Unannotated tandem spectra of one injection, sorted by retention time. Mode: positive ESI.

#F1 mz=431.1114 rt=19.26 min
# Ion m/z, relative abundance
116.9681, 8857
134.9784, 683
152.9893, 249
195.0359, 9999
196.0397, 334
237.0826, 6762
238.0861, 345

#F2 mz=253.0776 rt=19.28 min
# Ion m/z, relative abundance
59.0611, 8022
90.9163, 353
92.0224, 278
98.9845, 263
108.9267, 9999
116.9681, 4458
126.9370, 1556
132.9629, 2038
150.9559, 419
150.9733, 504
168.9837, 7192
193.0019, 317
195.0359, 3674
211.0305, 880

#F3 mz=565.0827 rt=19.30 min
# Ion m/z, relative abundance
116.9680, 5908
118.9837, 463
134.9785, 221
159.0145, 253
184.8557, 370
192.8975, 247
195.0358, 9999
196.0391, 270
268.9488, 638
310.9966, 526
329.0065, 969
353.0427, 293
371.0536, 6635
372.0572, 265

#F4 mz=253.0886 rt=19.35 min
# Ion m/z, relative abundance
59.0611, 7968
90.9163, 355
108.9268, 9999
116.9681, 4670
126.9371, 1605
132.9628, 2236
150.9556, 454
150.9733, 359
168.9837, 7568
193.0029, 363
195.0359, 3376
211.0307, 829

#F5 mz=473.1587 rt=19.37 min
# Ion m/z, relative abundance
116.9681, 7748
134.9786, 620
152.9892, 342
195.0359, 9999
196.0391, 247
237.0826, 7885
238.0863, 426

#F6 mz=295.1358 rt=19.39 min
# Ion m/z, relative abundance
59.0610, 588
67.0547, 225
71.0860, 320
81.0704, 238
83.0494, 244
83.0860, 254
90.9774, 549
92.0192, 360
92.0240, 306
95.0857, 330
109.1017, 261
116.9681, 8378
133.0641, 303
134.9775, 267
195.0360, 9999
227.0418, 249
237.0824, 8490
277.2164, 978

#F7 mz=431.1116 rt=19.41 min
# Ion m/z, relative abundance
116.9681, 8461
134.9785, 541
152.9892, 312
195.0359, 9999
196.0392, 272
237.0826, 7133
238.0861, 245

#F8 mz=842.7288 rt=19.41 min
# Ion m/z, relative abundance
92.0198, 534
116.9681, 7900
134.9785, 784
195.0359, 9999
237.0826, 6630
238.0855, 223

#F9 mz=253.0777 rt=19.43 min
# Ion m/z, relative abundance
59.0612, 7065
90.9165, 391
92.0223, 252
98.9845, 231
108.9268, 9999
116.9681, 4628
126.9370, 1578
132.9628, 2007
150.9556, 431
150.9731, 516
168.9838, 7299
193.0025, 518
195.0359, 3291
211.0306, 990

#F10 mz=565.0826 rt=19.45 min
# Ion m/z, relative abundance
116.9681, 6196
118.9837, 424
134.9784, 260
152.9890, 207
159.0146, 257
184.8557, 353
192.8973, 201
195.0359, 9999
196.0394, 241
268.9496, 638
310.9963, 616
329.0067, 842
353.0426, 297
371.0538, 5898
372.0564, 309

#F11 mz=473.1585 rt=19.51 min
# Ion m/z, relative abundance
116.9681, 9809
134.9782, 624
152.9887, 446
195.0358, 9999
196.0385, 275
237.0825, 9272
238.0859, 345
413.2652, 312

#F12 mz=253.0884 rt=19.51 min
# Ion m/z, relative abundance
59.0611, 6742
90.9163, 425
92.0219, 202
108.9267, 9999
116.9680, 4355
126.9369, 1549
132.9628, 2085
150.9556, 411
150.9730, 498
168.9837, 6933
193.0030, 319
195.0359, 2854
211.0307, 862

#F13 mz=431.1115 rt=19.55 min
# Ion m/z, relative abundance
116.9681, 8544
134.9785, 560
152.9887, 266
195.0359, 9999
237.0825, 6083
238.0857, 200

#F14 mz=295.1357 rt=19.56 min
# Ion m/z, relative abundance
59.0611, 685
67.0550, 218
69.0706, 225
90.9771, 727
92.0193, 315
92.0243, 344
95.0860, 255
116.9680, 8632
134.9786, 687
195.0359, 9999
237.0825, 7031
277.2170, 362

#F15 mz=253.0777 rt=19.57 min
# Ion m/z, relative abundance
59.0611, 5634
90.9164, 267
108.9267, 9999
116.9681, 3298
126.9370, 1525
132.9629, 2182
150.9551, 369
150.9733, 450
168.9837, 7787
193.0028, 314
195.0359, 2654
211.0309, 951

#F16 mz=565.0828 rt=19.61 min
# Ion m/z, relative abundance
116.9681, 6469
118.9837, 431
134.9783, 299
159.0149, 275
184.8559, 348
192.8975, 229
195.0359, 9999
196.0394, 223
268.9496, 673
310.9964, 622
329.0067, 948
353.0434, 299
371.0537, 7446
372.0567, 378

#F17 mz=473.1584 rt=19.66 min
# Ion m/z, relative abundance
116.9681, 8432
134.9784, 664
152.9890, 342
195.0359, 9999
196.0391, 278
237.0825, 8085
238.0864, 427
413.2658, 227

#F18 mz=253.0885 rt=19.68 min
# Ion m/z, relative abundance
59.0611, 6044
90.9162, 398
108.9267, 9999
116.9681, 3576
126.9370, 1866
132.9628, 2185
150.9552, 320
150.9732, 522
168.9837, 7973
193.0025, 328
195.0358, 2602
211.0302, 944

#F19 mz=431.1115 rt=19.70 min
# Ion m/z, relative abundance
116.9681, 8490
134.9784, 466
152.9892, 251
195.0359, 9999
237.0826, 8437
238.0859, 234

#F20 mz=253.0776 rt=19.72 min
# Ion m/z, relative abundance
59.0611, 6342
90.9164, 409
108.9267, 9999
116.9681, 3842
126.9370, 1813
132.9628, 2282
150.9558, 398
150.9730, 533
168.9837, 7948
193.0024, 346
195.0357, 2964
211.0306, 1344

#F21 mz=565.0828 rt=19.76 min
# Ion m/z, relative abundance
116.9680, 6005
118.9836, 373
134.9785, 252
159.0144, 287
184.8555, 306
195.0358, 9999
268.9494, 714
310.9960, 665
329.0067, 1144
353.0436, 342
371.0536, 8427
372.0559, 456

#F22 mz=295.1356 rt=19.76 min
# Ion m/z, relative abundance
59.0610, 664
81.0703, 278
90.9770, 801
93.0701, 240
95.0857, 231
116.9681, 6723
134.9787, 287
158.9630, 220
195.0359, 9999
237.0824, 5927
277.2149, 664

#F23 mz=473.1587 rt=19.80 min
# Ion m/z, relative abundance
116.9681, 9218
134.9783, 685
152.9887, 340
195.0358, 9999
196.0394, 238
237.0825, 8036
238.0861, 362
413.2653, 263

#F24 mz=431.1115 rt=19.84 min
# Ion m/z, relative abundance
116.9681, 7831
134.9784, 538
152.9889, 267
195.0359, 9999
196.0393, 200
237.0826, 7387
238.0853, 309

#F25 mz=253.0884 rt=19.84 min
# Ion m/z, relative abundance
59.0611, 5043
90.9164, 366
108.9268, 9999
116.9681, 3166
126.9370, 1598
132.9628, 2135
150.9557, 318
150.9731, 491
168.9837, 8114
193.0025, 296
195.0359, 2438
211.0304, 912

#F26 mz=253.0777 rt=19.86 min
# Ion m/z, relative abundance
59.0611, 4895
90.9163, 305
108.9267, 9999
116.9681, 2878
126.9370, 1575
132.9628, 2246
150.9556, 410
150.9729, 451
168.9837, 7763
193.0024, 331
193.0206, 229
195.0359, 2418
211.0307, 879

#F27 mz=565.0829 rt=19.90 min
# Ion m/z, relative abundance
116.9680, 6518
118.9837, 464
134.9783, 300
159.0146, 377
184.8558, 340
192.8971, 207
195.0358, 9999
268.9491, 722
310.9959, 645
329.0065, 861
353.0432, 311
371.0536, 6059
372.0571, 320

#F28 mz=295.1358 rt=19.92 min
# Ion m/z, relative abundance
59.0610, 978
67.0547, 230
92.0225, 343
95.0857, 265
116.9681, 7968
133.0649, 201
134.9783, 374
151.1111, 214
152.9894, 247
195.0359, 9999
237.0824, 5629
277.2164, 370

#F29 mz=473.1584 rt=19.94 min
# Ion m/z, relative abundance
116.9680, 8666
134.9783, 606
152.9885, 329
195.0357, 9999
196.0392, 270
237.0824, 9189
238.0857, 447
413.2638, 217

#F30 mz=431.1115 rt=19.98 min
# Ion m/z, relative abundance
116.9680, 8110
134.9785, 564
152.9887, 249
195.0358, 9999
196.0390, 210
237.0825, 8139
238.0866, 297

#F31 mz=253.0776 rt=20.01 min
# Ion m/z, relative abundance
59.0611, 4648
90.9164, 333
108.9267, 9999
116.9680, 3010
126.9370, 1711
132.9628, 2096
150.9553, 204
150.9733, 514
168.9837, 7968
193.0025, 317
195.0359, 2135
211.0306, 1028

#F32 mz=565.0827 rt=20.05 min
# Ion m/z, relative abundance
116.9680, 6484
118.9836, 392
134.9783, 337
159.0149, 312
184.8553, 254
192.8971, 240
195.0357, 9999
268.9493, 577
310.9959, 577
329.0068, 906
353.0435, 291
371.0535, 6728
372.0567, 300

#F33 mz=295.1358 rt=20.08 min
# Ion m/z, relative abundance
59.0611, 659
71.0860, 213
81.0702, 212
90.9770, 282
116.9680, 7450
134.9787, 207
152.9895, 240
195.0359, 9999
237.0825, 6391
277.2170, 524

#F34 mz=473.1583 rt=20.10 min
# Ion m/z, relative abundance
116.9680, 9628
134.9783, 683
152.9888, 380
195.0358, 9999
196.0390, 301
237.0825, 7162
238.0857, 310

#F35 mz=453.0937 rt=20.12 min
# Ion m/z, relative abundance
59.0612, 256
60.0813, 467
71.0862, 296
73.0288, 373
89.0602, 2073
95.9608, 241
98.0970, 282
104.9019, 263
133.0856, 285
145.1224, 280
155.0699, 909
163.1325, 412
195.0364, 430
212.9546, 279
217.0175, 4018
259.0643, 9999
317.1944, 344
407.3369, 317

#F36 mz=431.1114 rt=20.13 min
# Ion m/z, relative abundance
116.9680, 9696
134.9784, 615
152.9887, 349
195.0358, 9999
196.0393, 251
237.0824, 6596
238.0854, 221

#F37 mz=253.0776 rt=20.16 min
# Ion m/z, relative abundance
59.0611, 3774
90.9163, 424
108.9267, 9999
116.9681, 2563
126.9370, 1621
132.9628, 2016
150.9557, 330
150.9733, 440
168.9837, 7704
193.0024, 231
195.0358, 1756
211.0307, 966

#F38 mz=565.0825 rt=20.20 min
# Ion m/z, relative abundance
116.9680, 6171
118.9836, 419
159.0146, 410
184.8557, 304
192.8972, 202
195.0358, 9999
196.0393, 315
268.9492, 716
310.9958, 669
329.0067, 854
353.0424, 340
371.0536, 6103
372.0566, 264

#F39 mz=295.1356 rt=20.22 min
# Ion m/z, relative abundance
59.0611, 556
90.9769, 550
116.9681, 6533
195.0359, 9999
237.0825, 6259
277.2165, 218

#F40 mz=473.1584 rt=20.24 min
# Ion m/z, relative abundance
116.9681, 8979
134.9786, 568
152.9888, 354
195.0358, 9999
196.0393, 258
237.0825, 7724
238.0859, 299

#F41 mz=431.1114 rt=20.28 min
# Ion m/z, relative abundance
116.9680, 8266
134.9783, 430
152.9890, 311
195.0358, 9999
237.0825, 6923

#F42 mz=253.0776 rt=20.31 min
# Ion m/z, relative abundance
59.0611, 3811
90.9162, 334
108.9267, 9999
116.9680, 2276
126.9370, 1822
132.9628, 2081
150.9554, 231
150.9734, 581
168.9837, 8193
193.0025, 292
193.0204, 200
195.0359, 1581
211.0306, 940

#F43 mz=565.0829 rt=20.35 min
# Ion m/z, relative abundance
116.9681, 6005
118.9838, 427
134.9783, 235
159.0145, 333
184.8555, 330
192.8970, 222
195.0358, 9999
268.9496, 712
310.9963, 603
329.0066, 999
353.0416, 286
371.0537, 6723
372.0564, 286

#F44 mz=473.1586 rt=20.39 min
# Ion m/z, relative abundance
116.9680, 9184
134.9785, 626
152.9886, 339
195.0359, 9999
196.0388, 276
237.0825, 5092

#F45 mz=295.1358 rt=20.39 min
# Ion m/z, relative abundance
59.0611, 731
93.0705, 209
116.9681, 7743
134.9787, 257
195.0358, 9999
237.0826, 6284

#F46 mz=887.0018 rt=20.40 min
# Ion m/z, relative abundance
92.0179, 608
92.0240, 1872
111.1262, 261
192.0379, 249
397.4877, 292
578.6548, 571
886.9997, 9999

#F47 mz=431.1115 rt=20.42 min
# Ion m/z, relative abundance
116.9680, 9584
134.9783, 527
152.9888, 300
195.0358, 9999
196.0388, 258
237.0825, 5634

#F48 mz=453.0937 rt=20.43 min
# Ion m/z, relative abundance
57.0707, 241
60.0814, 295
73.0287, 304
89.0603, 1695
95.0856, 202
133.0856, 213
145.1224, 291
155.0699, 764
163.1332, 281
195.0354, 311
217.0179, 4502
239.1486, 232
259.0642, 9999
260.0691, 267
317.1950, 273
327.3095, 204
407.3334, 249

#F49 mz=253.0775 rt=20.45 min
# Ion m/z, relative abundance
59.0611, 3789
90.9163, 305
108.9267, 9999
116.9681, 2401
126.9370, 1860
132.9628, 2127
150.9558, 293
150.9733, 522
168.9837, 7861
193.0023, 228
195.0358, 1535
211.0304, 958

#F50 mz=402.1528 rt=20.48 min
# Ion m/z, relative abundance
69.0453, 413
70.0532, 1471
83.0609, 1451
84.0687, 385
105.0700, 380
108.0804, 351
118.0647, 413
173.0206, 997
198.0525, 413
200.0677, 438
212.0680, 1087
216.0632, 1014
229.0942, 930
241.0944, 1604
257.0889, 749
374.1468, 9999
375.1503, 1296
402.1520, 1273

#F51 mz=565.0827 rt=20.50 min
# Ion m/z, relative abundance
116.9680, 6396
118.9837, 437
134.9782, 251
159.0147, 296
184.8557, 416
192.8978, 234
195.0358, 9999
196.0394, 282
268.9491, 619
310.9962, 559
329.0067, 970
353.0430, 262
371.0536, 7187
372.0573, 394

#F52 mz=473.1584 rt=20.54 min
# Ion m/z, relative abundance
116.9680, 8603
134.9782, 629
152.9888, 280
195.0358, 9999
196.0391, 226
237.0824, 8193
238.0860, 348

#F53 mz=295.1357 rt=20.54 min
# Ion m/z, relative abundance
59.0611, 488
90.9771, 551
116.9680, 7758
134.9785, 555
152.9888, 451
195.0359, 9999
196.0390, 229
237.0825, 5903
277.2158, 519

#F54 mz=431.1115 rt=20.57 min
# Ion m/z, relative abundance
116.9680, 9711
134.9785, 571
152.9890, 319
195.0358, 9999
196.0389, 264
237.0825, 6342
238.0859, 309

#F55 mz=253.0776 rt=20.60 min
# Ion m/z, relative abundance
59.0611, 3379
90.9165, 269
108.9267, 9999
116.9680, 2467
126.9370, 1748
132.9627, 1881
150.9557, 251
150.9731, 420
168.9837, 7987
193.0024, 230
195.0358, 1445
211.0305, 958

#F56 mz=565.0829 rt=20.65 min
# Ion m/z, relative abundance
116.9681, 6308
118.9836, 380
134.9782, 225
159.0145, 376
184.8556, 351
192.8971, 257
195.0359, 9999
196.0391, 216
268.9493, 735
310.9965, 587
329.0066, 903
353.0426, 278
371.0537, 7070
372.0563, 394

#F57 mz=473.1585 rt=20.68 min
# Ion m/z, relative abundance
116.9681, 9257
134.9784, 646
152.9887, 338
195.0359, 9999
196.0391, 260
237.0825, 8080
238.0862, 427

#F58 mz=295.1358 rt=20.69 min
# Ion m/z, relative abundance
59.0610, 837
90.9770, 752
116.9681, 8788
195.0358, 9999
237.0826, 6664
238.0862, 522
277.2158, 213

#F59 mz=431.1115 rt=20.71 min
# Ion m/z, relative abundance
116.9680, 8290
134.9783, 594
152.9890, 294
195.0358, 9999
196.0396, 201
237.0825, 7612

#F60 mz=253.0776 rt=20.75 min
# Ion m/z, relative abundance
59.0611, 3249
90.9164, 344
108.9267, 9999
116.9681, 2046
126.9370, 1636
132.9629, 1985
150.9561, 285
150.9734, 439
168.9837, 8324
193.0025, 369
195.0358, 1684
211.0304, 951

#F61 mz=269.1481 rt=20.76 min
# Ion m/z, relative abundance
56.0502, 4091
59.0612, 425
70.0656, 441
92.0206, 713
95.0858, 334
97.0764, 676
111.0922, 458
116.9680, 1324
142.9316, 919
149.0230, 398
160.0844, 1798
184.8558, 325
188.1156, 1315
209.0208, 1334
215.1264, 9999
216.1308, 280
242.1369, 8593
269.1477, 3149

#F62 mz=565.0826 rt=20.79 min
# Ion m/z, relative abundance
116.9680, 6420
118.9838, 355
134.9783, 255
159.0150, 244
184.8554, 347
192.8974, 232
195.0358, 9999
196.0392, 285
268.9493, 657
310.9963, 587
329.0069, 909
353.0421, 238
371.0536, 6830
372.0573, 366

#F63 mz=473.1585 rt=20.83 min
# Ion m/z, relative abundance
116.9680, 8695
134.9781, 512
152.9887, 293
195.0358, 9999
196.0387, 260
237.0825, 7719
238.0846, 249

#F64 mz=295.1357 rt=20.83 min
# Ion m/z, relative abundance
59.0611, 742
81.0704, 236
90.9769, 692
116.9680, 8002
134.9787, 594
195.0358, 9999
237.0824, 6752
238.0848, 266
277.2168, 229

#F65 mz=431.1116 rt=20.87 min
# Ion m/z, relative abundance
116.9680, 8769
134.9785, 450
152.9886, 352
195.0358, 9999
237.0824, 7660
238.0852, 258

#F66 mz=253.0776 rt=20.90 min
# Ion m/z, relative abundance
59.0611, 3410
90.9164, 352
108.9268, 9999
116.9681, 2407
126.9371, 1691
132.9629, 2317
150.9557, 260
150.9733, 435
168.9838, 8461
193.0026, 270
195.0360, 1769
211.0305, 1043

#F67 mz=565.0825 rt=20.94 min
# Ion m/z, relative abundance
116.9680, 5805
118.9837, 366
159.0147, 344
184.8558, 243
195.0358, 9999
196.0387, 260
268.9492, 693
310.9961, 715
329.0067, 1084
353.0428, 237
371.0536, 7011
372.0565, 355

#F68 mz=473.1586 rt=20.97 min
# Ion m/z, relative abundance
116.9681, 8393
134.9784, 563
152.9889, 328
195.0358, 9999
196.0393, 266
237.0825, 8344
238.0853, 351
413.2638, 213

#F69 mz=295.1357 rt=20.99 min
# Ion m/z, relative abundance
59.0610, 680
90.9770, 612
92.0205, 670
116.9681, 7660
134.9783, 537
195.0359, 9999
237.0826, 6513
277.2159, 481

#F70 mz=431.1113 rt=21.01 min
# Ion m/z, relative abundance
116.9680, 7177
134.9784, 451
152.9888, 238
195.0358, 9999
237.0824, 6118

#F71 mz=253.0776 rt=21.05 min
# Ion m/z, relative abundance
59.0611, 3235
90.9163, 400
108.9267, 9999
116.9680, 2008
126.9370, 1666
132.9628, 1988
150.9560, 216
150.9731, 530
168.9837, 7524
193.0023, 305
195.0358, 1489
211.0305, 1094

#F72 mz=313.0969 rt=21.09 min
# Ion m/z, relative abundance
57.0705, 214
76.0766, 131
83.0856, 125
85.1017, 92
90.9088, 105
95.0858, 152
105.9702, 104
106.9894, 92
116.9673, 108
192.8575, 113
237.0815, 120
271.2265, 224
313.0963, 9999

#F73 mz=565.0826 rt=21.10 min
# Ion m/z, relative abundance
116.9680, 6557
118.9836, 378
134.9778, 242
159.0142, 335
161.0302, 212
184.8551, 335
192.8973, 226
195.0357, 9999
196.0391, 256
268.9489, 668
310.9961, 658
329.0063, 972
353.0439, 202
371.0534, 6801
372.0566, 323

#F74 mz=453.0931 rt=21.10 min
# Ion m/z, relative abundance
57.0706, 215
60.0815, 274
89.0601, 1178
133.0857, 224
145.1223, 331
155.0701, 674
163.1323, 260
217.0177, 3833
237.0835, 213
259.0643, 9999
259.0917, 335

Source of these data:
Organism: Homo sapiens
Acquired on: Q-Exactive MS
Study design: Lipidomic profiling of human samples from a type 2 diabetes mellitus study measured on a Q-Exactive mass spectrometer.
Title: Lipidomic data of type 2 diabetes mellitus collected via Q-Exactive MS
